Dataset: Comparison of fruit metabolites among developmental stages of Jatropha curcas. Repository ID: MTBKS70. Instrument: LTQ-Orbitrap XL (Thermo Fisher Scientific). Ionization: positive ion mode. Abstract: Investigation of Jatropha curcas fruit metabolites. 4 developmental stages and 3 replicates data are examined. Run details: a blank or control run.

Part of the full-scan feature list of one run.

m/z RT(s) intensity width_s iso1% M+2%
307.990 1587 2.6e4 10 - -
188.738 1587 2.6e4 54 - -
188.729 1587 2.4e4 126 - -
188.728 1587 2.4e4 155 - -
188.729 1587 2.3e4 154 - -
189.094 1587 2.3e4 16 - -
309.986 1587 2.1e4 41 - -
188.716 1587 2.1e4 91 - -
188.731 1587 2.1e4 224 - -
568.325 1587 2.1e4 32 - -
267.159 1587 2.0e4 79 - -
188.716 1587 2.0e4 181 - -
188.730 1587 1.9e4 614 - -
188.751 1587 1.8e4 41 - -
128.107 1587 1.8e4 137 - -
188.705 1587 1.7e4 19 - -
133.086 1589 7.4e4 46 - -
556.607 1589 2.1e4 41 - -
207.164 1593 6.5e4 14 - -
230.144 1593 4.8e4 42 - -
224.192 1593 4.0e4 23 - -
306.264 1593 2.0e4 48 - -
252.223 1593 1.7e4 19 - -
265.201 1594 6.4e4 25 - -
209.166 1594 3.1e4 18 - -
255.141 1594 2.9e4 96 - -
247.113 1594 2.4e4 33 - -
287.183 1594 2.3e4 25 - -
207.144 1594 1.7e4 26 - -
207.170 1596 1.7e4 12 - -
315.162 1596 1.6e4 23 - -
235.187 1598 4.4e4 20 - -
186.222 1598 2.5e4 26 - -
235.175 1600 5.8e4 42 - -
186.149 1601 2.4e4 33 - -
453.115 1603 4.3e4 15 - -
205.143 1603 1.6e4 49 - -
638.330 1605 1.7e4 20 - -
173.099 1605 1.7e4 185 - -
324.238 1609 2.1e4 25 - -
127.112 1609 2.0e4 75 - -
235.191 1609 1.8e4 38 - -
292.194 1611 5.5e4 31 - -
264.162 1611 3.4e4 24 - -
822.408 1611 2.1e4 70 - -
207.985 1611 2.0e4 254 - -
235.175 1612 4.7e4 25 - -
159.102 1612 2.1e4 28 - -
259.172 1614 5.7e4 122 - -
362.236 1614 2.0e4 97 - -
282.251 1614 1.7e4 19 - -
719.218 1616 5.1e4 10 - -
552.354 1616 2.1e4 38 - -
148.018 1616 2.0e4 218 - -
277.086 1616 2.0e4 21 - -
266.196 1618 2.0e4 58 - -
558.919 1618 1.9e4 21 - -
342.227 1618 1.6e4 49 - -
267.232 1618 1.6e4 196 - -
342.300 1620 3.3e4 49 - -
215.127 1620 1.9e4 40 - -
300.120 1620 1.7e4 22 - -
246.170 1622 1.6e4 39 - -
198.149 1624 2.3e4 21 - -
183.174 1626 1.8e4 21 - -
243.159 1626 1.7e4 58 - -
415.102 1628 3.7e4 21 - -
129.127 1628 3.5e4 147 - -
615.403 1628 3.4e4 8 - -
102.034 1630 6.7e4 74 - -
235.191 1630 2.8e4 30 - -
189.094 1630 1.7e4 30 - -
210.170 1630 1.6e4 32 - -
558.585 1632 1.9e4 146 - -
234.221 1632 1.8e4 23 - -
419.441 1632 1.7e4 23 - -
314.196 1632 1.6e4 38 - -
331.081 1634 5.3e4 11 - -
509.144 1634 4.8e4 11 - -
235.169 1634 4.3e4 27 - -
221.138 1634 2.4e4 36 - -
238.165 1634 2.4e4 40 - -
180.159 1634 2.0e4 40 - -
111.020 1637 3.3e4 97 - -
116.143 1637 1.7e4 53 - -
296.243 1639 4.1e4 19 - -
171.034 1639 3.9e4 212 - -
447.128 1639 2.7e4 8 - -
272.185 1639 2.0e4 132 - -
281.081 1639 2.0e4 308 - -
178.009 1639 1.9e4 36 - -
325.201 1639 1.8e4 54 - -
279.120 1639 1.8e4 13 - -
553.929 1639 1.8e4 53 - -
235.175 1641 5.6e4 57 - -
273.167 1641 2.6e4 29 - -
179.055 1641 2.4e4 55 - -
354.217 1641 2.0e4 258 - -
231.159 1641 2.0e4 116 - -
213.112 1641 1.8e4 60 - -
276.180 1641 1.8e4 108 - -
344.269 1645 2.7e4 69 - -
826.410 1645 1.8e4 23 - -
223.133 1645 1.8e4 108 - -
257.175 1649 1.9e4 298 - -
307.990 1649 1.7e4 61 - -
241.143 1651 2.7e4 107 - -
552.293 1651 2.2e4 23 - -
185.154 1651 1.8e4 75 - -
541.615 1653 5.9e4 101 - -
556.941 1654 2.3e4 82 - -
246.134 1654 1.7e4 23 - -
215.127 1654 1.7e4 19 - -
235.187 1656 4.7e4 30 - -
302.232 1656 1.9e4 418 - -
445.113 1658 3.4e4 9 - -
286.201 1658 2.2e4 86 - -
316.212 1658 1.9e4 97 - -
579.270 1660 2.4e4 283 - -
258.160 1660 1.8e4 70 - -
553.261 1662 4.7e4 9 - -
835.410 1662 2.6e4 68 - -
299.167 1662 2.6e4 127 - -
310.204 1662 2.5e4 11 - -
289.105 1662 1.8e4 21 - -
275.121 1664 5.0e4 10 - -
610.211 1664 2.5e4 17 - -
288.217 1664 2.2e4 42 - -
215.127 1664 1.9e4 10 - -
145.035 1666 2.9e4 214 - -
415.448 1668 3.7e4 17 - -
235.185 1672 6.3e4 85 - -
305.178 1672 3.5e4 76 - -
183.078 1672 2.6e4 13 - -
541.949 1672 2.3e4 19 - -
202.130 1672 2.0e4 78 - -
309.227 1672 1.8e4 59 - -
235.175 1673 6.0e4 49 - -
273.151 1673 4.3e4 38 - -
308.189 1673 2.7e4 30 - -
338.251 1673 2.0e4 61 - -
1080.886 1673 1.8e4 21 - -
300.217 1673 1.6e4 36 - -
608.268 1675 2.0e4 67 51 -
299.258 1675 1.9e4 11 - -
291.162 1675 1.9e4 23 - -
286.274 1675 1.9e4 85 - -
265.252 1675 1.9e4 82 - -
159.101 1675 1.7e4 13 - -
328.284 1675 1.6e4 29 - -
415.699 1679 2.4e4 65 - -
234.090 1683 1.7e4 36 - -
636.314 1687 1.9e4 32 - -
622.335 1687 1.7e4 15 - -
415.448 1689 4.3e4 15 - -
150.014 1689 3.8e4 322 - -
102.090 1689 2.8e4 47 - -
822.409 1689 2.8e4 13 - -
269.157 1689 2.8e4 135 - -
558.585 1689 1.8e4 9 - -
570.826 1691 1.9e4 47 - -
447.128 1692 4.0e4 11 - -
215.128 1694 2.4e4 53 - -
612.208 1694 2.1e4 316 - -
385.147 1694 1.8e4 8 - -
235.175 1696 5.9e4 74 - -
380.191 1696 3.8e4 11 - -
408.222 1696 3.0e4 19 - -
200.136 1698 1.8e4 19 - -
419.442 1698 1.7e4 25 - -
117.091 1698 1.6e4 74 - -
419.191 1702 2.2e4 15 - -
304.212 1702 2.1e4 129 - -
420.277 1704 3.3e4 46 - -
1133.742 1704 1.6e4 91 - -
1080.552 1704 1.6e4 21 - -
406.262 1708 4.5e4 80 25 -
372.274 1710 3.4e4 108 - -
283.085 1711 4.5e4 46 - -
192.061 1713 4.4e4 315 - -
157.122 1713 3.9e4 42 - -
227.183 1715 1.8e4 105 - -
570.826 1717 2.9e4 8 - -
385.204 1717 1.8e4 99 - -
427.191 1719 3.9e4 49 - -
326.305 1719 3.7e4 23 - -
558.585 1721 1.8e4 53 80 -
216.146 1721 1.7e4 25 - -
348.256 1721 1.7e4 49 - -
235.170 1723 3.9e4 17 - -
344.316 1723 1.8e4 23 - -
215.164 1725 2.1e4 287 - -
553.595 1727 4.5e4 38 - -
256.184 1729 1.8e4 10 - -
258.170 1729 1.7e4 38 - -
174.128 1730 6.4e4 410 - -
1132.738 1730 2.7e4 44 - -
389.235 1730 2.7e4 185 - -
182.154 1730 2.1e4 57 - -
810.389 1730 1.8e4 53 - -
